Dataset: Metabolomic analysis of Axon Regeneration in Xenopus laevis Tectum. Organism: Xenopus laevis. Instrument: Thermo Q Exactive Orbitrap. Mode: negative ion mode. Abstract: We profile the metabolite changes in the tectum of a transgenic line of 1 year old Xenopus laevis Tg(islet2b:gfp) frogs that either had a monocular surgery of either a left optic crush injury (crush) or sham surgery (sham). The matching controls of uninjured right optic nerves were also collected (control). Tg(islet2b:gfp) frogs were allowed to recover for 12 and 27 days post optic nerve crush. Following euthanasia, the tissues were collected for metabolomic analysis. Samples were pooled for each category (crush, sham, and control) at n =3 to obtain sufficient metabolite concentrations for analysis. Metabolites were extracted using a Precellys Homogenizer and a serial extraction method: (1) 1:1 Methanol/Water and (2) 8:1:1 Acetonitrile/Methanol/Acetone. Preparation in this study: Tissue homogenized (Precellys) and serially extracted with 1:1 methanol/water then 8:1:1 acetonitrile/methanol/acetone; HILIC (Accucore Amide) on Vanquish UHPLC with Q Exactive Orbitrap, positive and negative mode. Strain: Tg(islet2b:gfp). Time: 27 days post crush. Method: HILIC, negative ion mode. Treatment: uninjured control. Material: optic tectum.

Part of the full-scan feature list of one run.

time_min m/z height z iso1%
0.85 197.813 3.0e4 - -
0.85 197.803 2.8e4 - -
0.85 195.816 2.0e4 - -
0.85 163.846 1.6e4 - -
0.85 203.844 1.4e4 - -
0.85 129.975 1.3e4 - -
0.85 215.868 1.2e4 - -
0.85 157.862 1.2e4 - -
0.85 199.809 1.1e4 - -
0.85 169.873 1.0e4 - -
0.85 146.938 9.6e3 - -
0.85 211.830 8.6e3 - -
0.85 197.814 6.8e3 - -
0.85 171.870 6.6e3 - -
0.85 258.916 6.5e3 - -
0.85 339.200 6.0e3 - -
0.85 234.761 5.9e3 - -
0.85 221.903 5.9e3 - -
0.85 221.852 4.7e3 - -
0.85 165.843 4.5e3 - -
0.85 267.953 4.4e3 - -
0.85 197.779 4.0e3 - -
0.85 195.783 4.0e3 - -
0.85 164.839 3.9e3 - -
0.85 411.653 3.1e3 - -
0.85 127.869 2.9e3 - -
0.85 216.822 2.8e3 - -
0.85 160.836 2.6e3 - -
0.85 181.838 2.4e3 - -
0.87 159.844 1.7e4 - -
0.87 245.947 7.0e3 - -
0.87 335.797 3.4e3 - -
0.87 168.836 2.5e3 - -
0.88 180.972 4.6e4 - -
0.88 248.961 2.9e4 - -
0.88 316.948 1.5e4 - -
0.88 325.185 1.5e4 - -
0.88 264.935 8.7e3 - -
0.88 126.904 5.6e3 - -
0.92 232.764 6.2e3 - -
0.92 230.766 4.7e3 - -
0.97 84.950 1.2e4 - -
0.97 208.837 8.9e3 - -
0.97 206.840 7.2e3 - -
0.97 490.072 6.9e3 - -
0.97 217.865 6.9e3 - -
0.97 125.871 5.6e3 - -
0.97 181.899 4.5e3 - -
0.97 122.975 3.4e3 - -
0.97 105.018 3.4e3 - -
0.99 148.007 5.9e4 - -
0.99 248.961 5.8e4 - -
0.99 172.867 5.8e4 - -
0.99 218.093 5.5e4 1 12
0.99 180.899 5.3e4 - -
0.99 68.994 4.9e4 - -
0.99 163.839 4.8e4 - -
0.99 218.817 3.8e4 - -
0.99 157.872 3.2e4 1 5
0.99 220.814 3.2e4 - -
0.99 265.148 3.1e4 - -
0.99 129.975 3.1e4 - -
0.99 231.932 3.0e4 - -
0.99 226.978 2.9e4 - -
0.99 186.001 2.9e4 - -
0.99 203.844 2.6e4 - -
0.99 325.185 2.6e4 - -
0.99 107.993 2.5e4 - -
0.99 224.803 2.4e4 - -
0.99 163.846 2.4e4 - -
0.99 157.870 2.3e4 1 7
0.99 316.948 2.2e4 - -
0.99 138.859 2.1e4 - -
0.99 126.880 2.1e4 - -
0.99 159.844 2.1e4 - -
0.99 146.938 2.0e4 - -
0.99 189.931 2.0e4 - -
0.99 196.947 1.9e4 - -
0.99 311.169 1.8e4 - -
0.99 161.849 1.7e4 - -
0.99 235.926 1.7e4 - -
0.99 157.862 1.7e4 - -
0.99 169.873 1.6e4 - -
0.99 178.880 1.5e4 - -
0.99 142.896 1.5e4 - -
0.99 187.041 1.5e4 - -
0.99 170.944 1.4e4 - -
0.99 264.935 1.4e4 - -
0.99 199.799 1.4e4 - -
0.99 126.904 1.4e4 - -
0.99 177.844 1.3e4 - -
0.99 215.868 1.3e4 - -
0.99 384.936 1.3e4 - -
0.99 211.831 1.2e4 - -
0.99 222.811 1.2e4 - -
0.99 183.848 1.2e4 - -
0.99 174.864 1.2e4 - -
0.99 339.200 1.1e4 - -
0.99 159.859 1.1e4 - -
0.99 179.902 1.1e4 - -
0.99 332.922 1.1e4 - -
0.99 226.801 1.1e4 - -
0.99 171.870 1.1e4 - -
0.99 128.877 1.0e4 - -
0.99 116.927 9.9e3 - -
0.99 179.841 9.8e3 - -
0.99 185.845 9.3e3 - -
0.99 256.050 9.2e3 - -
0.99 258.916 9.2e3 - -
0.99 197.963 9.1e3 - -
0.99 146.965 9.1e3 - -
0.99 214.135 8.4e3 - -
0.99 297.153 8.3e3 - -
0.99 298.943 8.0e3 - -
0.99 238.932 8.0e3 - -
0.99 191.855 7.7e3 - -
0.99 211.018 7.6e3 - -
0.99 225.897 7.5e3 - -
0.99 287.747 7.5e3 - -
0.99 162.834 7.0e3 - -
0.99 168.875 6.8e3 - -
0.99 165.843 6.8e3 - -
0.99 104.953 6.8e3 - -
0.99 118.930 6.4e3 - -
0.99 152.925 6.3e3 - -
0.99 138.906 6.1e3 - -
0.99 219.855 6.1e3 - -
0.99 199.798 5.9e3 - -
0.99 188.933 5.9e3 - -
0.99 210.884 5.9e3 - -
0.99 488.075 5.7e3 - -
0.99 119.946 5.5e3 - -
0.99 173.084 5.3e3 - -
0.99 182.996 5.3e3 - -
0.99 108.934 5.2e3 - -
0.99 400.910 5.1e3 - -
0.99 148.952 5.1e3 - -
0.99 238.858 4.9e3 - -
0.99 144.894 4.6e3 - -
0.99 249.942 4.6e3 - -
0.99 127.869 4.2e3 - -
0.99 232.932 4.2e3 - -
0.99 197.882 4.1e3 - -
0.99 245.752 3.9e3 - -
0.99 206.789 3.9e3 - -
0.99 186.045 3.9e3 - -
0.99 275.824 3.9e3 - -
0.99 293.180 3.9e3 - -
0.99 161.875 3.8e3 - -
0.99 204.791 3.7e3 - -
0.99 219.845 3.7e3 - -
0.99 228.846 3.7e3 - -
0.99 335.862 3.5e3 - -
0.99 452.923 3.5e3 - -
0.99 87.721 3.5e3 - -
0.99 203.936 3.4e3 - -
0.99 191.931 3.3e3 - -
0.99 154.923 3.2e3 - -
0.99 197.790 3.2e3 - -
0.99 208.786 3.2e3 - -
0.99 194.924 3.2e3 - -
0.99 173.867 3.1e3 - -
0.99 160.007 2.9e3 - -
0.99 87.719 2.6e3 - -
0.99 210.824 2.5e3 - -
1.00 197.801 1.2e4 - -
1.00 228.799 3.9e3 - -
1.06 197.812 2.5e4 - -
1.06 195.816 1.8e4 - -
1.06 199.800 9.0e3 - -
1.06 183.848 8.1e3 - -
1.06 291.741 3.4e3 - -
1.06 195.820 2.9e3 - -
1.06 115.002 2.4e3 - -
1.07 239.760 1.2e4 - -
1.07 289.744 9.9e3 - -
1.07 159.878 4.0e3 - -
1.07 195.837 2.9e3 - -
1.07 117.018 2.5e3 - -
1.09 82.971 5.4e4 - -
1.09 82.953 2.8e4 - -
1.09 93.007 2.0e4 - -
1.09 107.993 1.6e4 - -
1.09 84.950 1.3e4 - -
1.09 102.956 1.0e4 - -
1.11 189.858 4.9e4 - -
1.11 68.994 4.7e4 - -
1.11 195.806 2.7e4 - -
1.11 259.816 2.7e4 - -
1.11 332.091 1.1e4 - -
1.11 245.947 9.1e3 - -
1.11 179.841 8.9e3 - -
1.11 258.047 4.9e3 - -
1.11 789.509 4.5e3 - -
1.11 197.793 3.0e3 - -
1.11 171.831 2.4e3 - -
1.20 190.928 3.0e4 - -
1.20 186.001 1.9e4 - -
1.20 82.953 1.6e4 - -
1.20 137.008 1.1e4 - -
